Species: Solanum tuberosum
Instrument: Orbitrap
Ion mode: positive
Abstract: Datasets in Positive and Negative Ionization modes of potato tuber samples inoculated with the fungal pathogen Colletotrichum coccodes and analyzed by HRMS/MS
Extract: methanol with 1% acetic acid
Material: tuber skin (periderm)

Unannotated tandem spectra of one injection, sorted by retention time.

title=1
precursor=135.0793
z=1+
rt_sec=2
	93.0453[100]
	94.0531[78]
	135.0793[70]
	84.0325[13]
	83.0248[4]
	107.0859[3]
	95.0610[2]
	109.0402[2]
	107.0496[1]
	68.0378[1]
	56.0378[1]
	93.0704[1]
END

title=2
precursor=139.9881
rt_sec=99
	74.0973[100]
	116.9724[77]
	56.9656[23]
	114.0895[15]
	57.9356[14]
	111.9685[10]
	129.9789[8]
	86.9373[6]
	132.9078[6]
	58.0172[4]
END

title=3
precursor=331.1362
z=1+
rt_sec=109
	331.1367[100]
	284.8860[4]
END

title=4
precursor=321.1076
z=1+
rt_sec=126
	321.1072[100]
	84.9603[11]
	280.0213[7]
	298.0311[7]
	215.1285[5]
	130.8464[3]
	97.0652[2]
	208.0216[2]
	56.9657[2]
	256.8650[2]
	87.0636[2]
END

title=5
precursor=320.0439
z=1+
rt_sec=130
	84.9603[100]
	297.0277[85]
	279.0173[73]
	56.9657[39]
	102.9707[22]
	163.0393[17]
	209.0119[12]
	120.9811[11]
	70.9812[10]
	88.9917[7]
	227.0229[5]
	107.0025[5]
	241.0374[5]
	223.0283[4]
	74.9760[4]
	68.9324[3]
	107.0899[3]
	57.9133[3]
END

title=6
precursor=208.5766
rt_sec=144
	135.0805[100]
	180.0619[15]
	107.0495[14]
	84.9603[13]
	56.9657[7]
	143.9968[5]
	149.0121[4]
	189.0673[4]
	193.0695[4]
	199.0696[3]
	174.0620[3]
	131.0016[3]
	171.0564[3]
	102.9707[3]
	95.0496[2]
	161.0542[2]
	136.0837[2]
	120.9806[2]
	165.0566[1]
	184.0640[1]
	191.1062[1]
	187.0274[1]
	112.9912[1]
	57.0343[1]
	162.0072[1]
END

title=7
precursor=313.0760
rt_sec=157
	313.0762[100]
	266.9113[27]
	84.9604[21]
	248.9008[18]
	192.9110[14]
	210.9218[10]
	238.9162[9]
	220.9071[5]
	75.0356[4]
END

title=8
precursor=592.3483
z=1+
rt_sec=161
	592.3474[100]
	58.0659[19]
	135.0809[11]
	458.2476[6]
	82.9887[6]
	91.9166[5]
END

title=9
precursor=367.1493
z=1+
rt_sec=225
	367.1496[100]
	331.1746[4]
	310.7646[2]
	200.9933[2]
	63.0180[2]
END

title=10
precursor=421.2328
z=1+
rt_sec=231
	421.2317[100]
	146.9817[26]
	321.1430[20]
	221.0550[9]
	203.0440[4]
	181.0825[4]
	233.8654[3]
	271.8016[3]
	94.9038[3]
	88.0059[3]
	91.0939[3]
	56.9841[3]
END

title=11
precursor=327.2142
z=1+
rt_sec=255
	327.2144[100]
	98.9846[29]
	110.0766[6]
END

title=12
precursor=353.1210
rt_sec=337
	116.0533[100]
	172.1156[82]
	57.0709[43]
	88.0223[30]
	59.9912[25]
	204.0882[24]
	148.0252[12]
	55.0552[8]
	91.9701[7]
	306.9059[7]
	89.0426[6]
	90.0636[6]
	89.0601[5]
	86.0973[4]
END

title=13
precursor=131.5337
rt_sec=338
	97.0102[100]
	88.0050[76]
	115.9646[23]
	106.0154[11]
	116.9725[8]
	78.9993[3]
	57.9358[2]
	100.0146[2]
	111.0208[1]
	62.9300[1]
	109.0199[1]
	121.9668[1]
END

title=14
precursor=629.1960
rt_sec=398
	91.0580[100]
	89.0605[37]
	355.0722[27]
	356.0704[26]
	299.0625[25]
	372.1011[24]
	223.0641[23]
	285.0096[23]
	225.0430[23]
	73.0477[21]
	300.0634[20]
	226.0432[20]
	371.1007[19]
	286.0109[19]
	167.0558[16]
	360.0296[12]
	224.0651[11]
	446.1203[10]
	133.0858[9]
	416.2611[9]
	268.9787[8]
	359.0332[8]
	415.2549[8]
	322.9362[5]
	176.8838[5]
	314.8042[5]
END

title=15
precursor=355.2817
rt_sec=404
	355.2812[100]
	308.9000[13]
	218.8690[12]
	331.9156[6]
END

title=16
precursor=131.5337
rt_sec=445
	97.0100[100]
	88.0048[73]
	115.9644[24]
	85.0767[18]
	62.9299[15]
	106.0153[14]
	121.9666[14]
	107.9511[7]
	116.9721[7]
	89.9405[5]
	91.0294[4]
	78.9995[4]
	100.0761[3]
	60.0452[3]
	111.0204[3]
	73.0290[2]
	72.0451[2]
	100.0144[2]
	57.9356[2]
	86.0799[1]
	98.0124[1]
	69.9942[1]
	60.0821[1]
END

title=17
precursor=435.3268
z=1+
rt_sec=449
	435.3243[100]
	57.0708[33]
	219.1744[25]
	89.0603[8]
	407.3306[7]
	233.1893[7]
	108.0346[6]
	365.2880[6]
	151.9518[6]
	154.1748[5]
	91.0971[5]
END

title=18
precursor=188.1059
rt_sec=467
	106.0530[100]
	147.0792[70]
	165.0084[66]
	107.0608[31]
	147.0667[24]
	123.9646[22]
	65.0269[22]
	123.9821[16]
	146.9979[11]
	121.9662[9]
	165.0774[8]
	164.9914[8]
	188.1059[8]
	148.0869[7]
	161.0823[6]
	66.0345[5]
	64.9280[4]
	146.0709[4]
	120.0561[4]
	147.0551[4]
	120.9762[3]
	146.9804[3]
	148.0757[3]
	134.0718[3]
	165.0902[3]
	122.0714[2]
	173.0831[2]
	119.0608[2]
	108.0813[2]
	62.9299[2]
	120.0696[2]
	73.8858[2]
	67.0297[2]
END

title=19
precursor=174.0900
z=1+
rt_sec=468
	174.0899[100]
	92.0374[76]
	133.0634[52]
	106.0529[13]
	65.0268[10]
	147.0789[10]
	132.0558[3]
	111.0556[3]
	68.0375[2]
	52.0190[2]
	159.0665[1]
	134.0713[1]
	107.0483[1]
	96.0321[1]
	165.0091[1]
END

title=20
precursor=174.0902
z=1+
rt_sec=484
	174.0899[100]
	92.0374[77]
	133.0635[54]
	106.0528[15]
	65.0268[10]
	147.0787[10]
	132.0555[4]
	111.0555[3]
	165.0074[2]
	52.0191[2]
	110.0474[2]
	68.0376[1]
	94.0528[1]
	104.9021[1]
	80.9380[1]
END

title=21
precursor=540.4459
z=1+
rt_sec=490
	89.0601[100]
	327.2002[53]
	133.0856[48]
	540.4474[15]
	177.1118[11]
	523.4116[4]
	103.0385[3]
	237.8027[3]
	447.5274[3]
	334.2034[3]
	278.3194[2]
	229.1413[2]
	94.0550[2]
END

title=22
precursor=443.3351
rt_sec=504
	443.3358[100]
	90.9774[64]
	250.9390[52]
	232.9278[36]
	306.8951[14]
	204.9337[12]
	84.9605[12]
	226.9512[9]
	378.8565[9]
	222.9448[8]
	158.9640[7]
	396.8676[7]
	214.9180[6]
	82.0304[4]
	313.0523[4]
END

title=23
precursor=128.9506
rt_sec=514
	86.0067[100]
	95.0119[24]
	111.9683[23]
	123.9653[9]
	69.9343[4]
	105.9550[3]
	112.0991[2]
	85.0071[2]
	70.9423[2]
	77.0014[2]
	87.0556[2]
	109.0223[2]
	88.9526[2]
	84.0893[1]
	83.0494[1]
	106.9629[1]
END
